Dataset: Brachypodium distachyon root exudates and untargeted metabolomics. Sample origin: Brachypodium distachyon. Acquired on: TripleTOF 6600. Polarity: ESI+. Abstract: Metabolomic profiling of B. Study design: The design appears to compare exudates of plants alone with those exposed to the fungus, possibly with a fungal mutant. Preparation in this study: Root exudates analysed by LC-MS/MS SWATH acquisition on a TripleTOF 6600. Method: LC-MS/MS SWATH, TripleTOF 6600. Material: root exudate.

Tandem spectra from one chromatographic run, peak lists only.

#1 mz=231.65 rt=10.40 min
|| m/z || rel. int. ||
|| 61.01 || 0.14 ||
|| 70.07 || 1.00 ||
|| 72.08 || 0.09 ||
|| 74.93 || 0.37 ||
|| 81.03 || 0.11 ||
|| 86.10 || 0.31 ||
|| 91.06 || 0.17 ||
|| 102.93 || 0.23 ||
|| 116.07 || 0.47 ||
|| 117.92 || 0.07 ||
|| 119.05 || 0.40 ||
|| 132.94 || 0.23 ||
|| 135.93 || 0.07 ||
|| 137.92 || 0.08 ||
|| 147.04 || 0.66 ||
|| 150.95 || 0.39 ||
|| 152.94 || 0.36 ||
|| 154.94 || 0.13 ||
|| 212.10 || 0.08 ||
|| 218.03 || 0.37 ||
|| 219.03 || 0.09 ||
|| 230.09 || 0.23 ||

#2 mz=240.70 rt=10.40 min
|| m/z || rel. int. ||
|| 84.96 || 0.06 ||
|| 85.97 || 0.11 ||
|| 86.10 || 0.05 ||
|| 91.05 || 0.07 ||
|| 119.05 || 0.11 ||
|| 127.05 || 0.25 ||
|| 147.04 || 0.32 ||
|| 148.96 || 0.71 ||
|| 149.96 || 0.10 ||
|| 150.96 || 0.12 ||
|| 151.89 || 0.06 ||
|| 153.89 || 0.05 ||
|| 163.98 || 1.00 ||
|| 164.99 || 0.19 ||
|| 165.98 || 0.17 ||
|| 166.92 || 0.06 ||
|| 167.92 || 0.05 ||
|| 168.92 || 0.18 ||
|| 174.95 || 0.09 ||
|| 196.06 || 0.25 ||
|| 218.03 || 0.13 ||
|| 237.07 || 0.11 ||

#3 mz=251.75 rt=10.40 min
|| m/z || rel. int. ||
|| 90.90 || 0.09 ||
|| 119.92 || 0.23 ||
|| 120.92 || 0.10 ||
|| 121.91 || 0.10 ||
|| 125.00 || 0.06 ||
|| 134.94 || 0.17 ||
|| 134.95 || 0.23 ||
|| 136.93 || 0.07 ||
|| 140.94 || 0.19 ||
|| 142.94 || 0.07 ||
|| 153.89 || 0.71 ||
|| 155.89 || 0.38 ||
|| 157.89 || 0.11 ||
|| 168.92 || 1.00 ||
|| 169.92 || 0.08 ||
|| 170.91 || 1.00 ||
|| 172.91 || 0.44 ||
|| 174.00 || 0.08 ||
|| 174.91 || 0.10 ||
|| 196.06 || 0.18 ||
|| 218.03 || 0.13 ||
|| 234.01 || 0.07 ||

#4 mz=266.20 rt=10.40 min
|| m/z || rel. int. ||
|| 79.02 || 0.23 ||
|| 84.04 || 0.36 ||
|| 86.10 || 0.25 ||
|| 101.95 || 0.26 ||
|| 102.00 || 0.18 ||
|| 112.05 || 0.29 ||
|| 117.02 || 0.61 ||
|| 118.92 || 0.49 ||
|| 132.10 || 0.21 ||
|| 133.95 || 0.70 ||
|| 134.94 || 0.51 ||
|| 136.06 || 0.45 ||
|| 136.93 || 0.21 ||
|| 136.95 || 0.26 ||
|| 152.05 || 0.19 ||
|| 180.98 || 0.73 ||
|| 182.98 || 0.16 ||
|| 195.94 || 0.28 ||
|| 196.06 || 1.00 ||
|| 196.98 || 0.21 ||
|| 197.12 || 0.21 ||
|| 218.03 || 0.32 ||

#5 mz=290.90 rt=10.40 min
|| m/z || rel. int. ||
|| 62.06 || 0.04 ||
|| 81.07 || 0.12 ||
|| 84.08 || 0.10 ||
|| 95.08 || 0.02 ||
|| 102.09 || 1.00 ||
|| 103.09 || 0.06 ||
|| 118.92 || 0.04 ||
|| 123.12 || 0.31 ||
|| 124.12 || 0.03 ||
|| 128.10 || 0.06 ||
|| 133.95 || 0.06 ||
|| 135.95 || 0.03 ||
|| 136.06 || 0.20 ||
|| 136.92 || 0.02 ||
|| 136.96 || 0.04 ||
|| 148.97 || 0.03 ||
|| 151.94 || 0.02 ||
|| 152.05 || 0.08 ||
|| 174.95 || 0.03 ||
|| 184.17 || 0.02 ||
|| 196.06 || 0.04 ||
|| 218.04 || 0.07 ||

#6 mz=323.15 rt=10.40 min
|| m/z || rel. int. ||
|| 70.06 || 0.21 ||
|| 86.10 || 0.21 ||
|| 112.05 || 0.21 ||
|| 116.07 || 0.19 ||
|| 127.05 || 0.41 ||
|| 134.94 || 0.20 ||
|| 136.06 || 0.84 ||
|| 152.05 || 0.74 ||
|| 152.94 || 0.68 ||
|| 154.94 || 0.26 ||
|| 163.98 || 0.80 ||
|| 164.99 || 0.20 ||
|| 170.92 || 0.55 ||
|| 172.91 || 0.49 ||
|| 179.96 || 0.39 ||
|| 196.06 || 1.00 ||
|| 218.03 || 0.67 ||
|| 234.01 || 0.34 ||
|| 242.00 || 0.21 ||
|| 249.98 || 0.39 ||
|| 251.98 || 0.55 ||
|| 309.20 || 0.19 ||

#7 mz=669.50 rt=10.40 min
|| m/z || rel. int. ||
|| 112.05 || 0.08 ||
|| 127.05 || 0.06 ||
|| 136.06 || 0.12 ||
|| 152.05 || 0.07 ||
|| 196.06 || 1.00 ||
|| 197.06 || 0.07 ||
|| 198.06 || 0.05 ||
|| 203.05 || 0.04 ||
|| 218.04 || 0.20 ||
|| 221.06 || 0.05 ||
|| 224.07 || 0.04 ||
|| 234.02 || 0.25 ||
|| 249.98 || 0.04 ||
|| 268.09 || 0.06 ||
|| 302.19 || 0.09 ||
|| 383.11 || 0.04 ||
|| 391.11 || 0.09 ||
|| 413.09 || 0.07 ||
|| 441.12 || 0.04 ||
|| 553.12 || 0.09 ||
|| 569.10 || 0.07 ||
|| 597.14 || 0.04 ||

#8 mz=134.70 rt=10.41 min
|| m/z || rel. int. ||
|| 50.97 || 0.28 ||
|| 51.48 || 0.79 ||
|| 55.93 || 0.16 ||
|| 57.93 || 0.14 ||
|| 58.99 || 0.86 ||
|| 61.01 || 0.13 ||
|| 62.99 || 1.00 ||
|| 72.94 || 0.44 ||
|| 73.97 || 0.13 ||
|| 74.48 || 0.34 ||
|| 74.98 || 0.40 ||
|| 75.48 || 0.36 ||
|| 75.98 || 0.14 ||
|| 78.01 || 0.13 ||
|| 81.99 || 0.24 ||
|| 82.49 || 0.52 ||
|| 82.99 || 0.65 ||
|| 83.49 || 0.42 ||
|| 84.96 || 0.16 ||
|| 85.96 || 0.13 ||
|| 86.96 || 0.14 ||
|| 94.03 || 0.13 ||

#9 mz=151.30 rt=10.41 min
|| m/z || rel. int. ||
|| 55.93 || 0.20 ||
|| 57.93 || 0.36 ||
|| 59.93 || 0.15 ||
|| 61.01 || 0.11 ||
|| 62.02 || 0.06 ||
|| 62.99 || 0.15 ||
|| 71.93 || 0.12 ||
|| 72.94 || 1.00 ||
|| 74.94 || 0.10 ||
|| 87.90 || 0.19 ||
|| 100.91 || 0.05 ||
|| 102.93 || 0.26 ||
|| 110.03 || 0.07 ||
|| 116.91 || 0.09 ||
|| 117.91 || 0.10 ||
|| 120.92 || 0.06 ||
|| 122.92 || 0.05 ||
|| 132.94 || 0.11 ||
|| 135.03 || 0.23 ||
|| 135.92 || 0.05 ||
|| 137.94 || 0.06 ||
|| 139.94 || 0.07 ||

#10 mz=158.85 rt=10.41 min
|| m/z || rel. int. ||
|| 57.93 || 0.05 ||
|| 58.06 || 0.05 ||
|| 61.01 || 0.12 ||
|| 62.02 || 0.05 ||
|| 62.99 || 0.04 ||
|| 64.00 || 0.57 ||
|| 65.99 || 0.02 ||
|| 79.02 || 1.00 ||
|| 80.02 || 0.02 ||
|| 81.02 || 0.03 ||
|| 100.07 || 0.03 ||
|| 112.02 || 0.05 ||
|| 113.03 || 0.10 ||
|| 119.92 || 0.02 ||
|| 120.92 || 0.02 ||
|| 135.95 || 0.02 ||

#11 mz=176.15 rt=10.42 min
|| m/z || rel. int. ||
|| 55.93 || 0.07 ||
|| 56.94 || 0.09 ||
|| 57.93 || 0.11 ||
|| 62.93 || 0.04 ||
|| 64.00 || 0.04 ||
|| 72.94 || 0.06 ||
|| 79.02 || 0.27 ||
|| 100.91 || 0.04 ||
|| 101.00 || 1.00 ||
|| 101.92 || 0.07 ||
|| 102.00 || 0.05 ||
|| 102.93 || 0.06 ||
|| 118.92 || 0.04 ||
|| 119.91 || 0.04 ||
|| 130.06 || 0.08 ||
|| 131.06 || 0.06 ||
|| 132.94 || 0.06 ||
|| 133.05 || 0.04 ||
|| 134.95 || 0.39 ||
|| 135.95 || 0.05 ||
|| 161.04 || 0.04 ||
|| 174.05 || 0.05 ||

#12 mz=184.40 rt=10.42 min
|| m/z || rel. int. ||
|| 56.05 || 0.06 ||
|| 57.93 || 0.06 ||
|| 61.01 || 0.08 ||
|| 79.02 || 0.23 ||
|| 84.96 || 0.07 ||
|| 101.00 || 0.07 ||
|| 102.00 || 0.10 ||
|| 102.91 || 0.14 ||
|| 102.92 || 0.06 ||
|| 102.97 || 0.15 ||
|| 103.00 || 0.08 ||
|| 104.93 || 0.09 ||
|| 108.03 || 0.07 ||
|| 117.02 || 0.07 ||
|| 119.00 || 0.19 ||
|| 130.95 || 0.19 ||
|| 135.95 || 0.10 ||
|| 144.96 || 0.09 ||
|| 174.00 || 1.00 ||
|| 175.01 || 0.11 ||
|| 176.00 || 0.06 ||
|| 181.95 || 0.06 ||
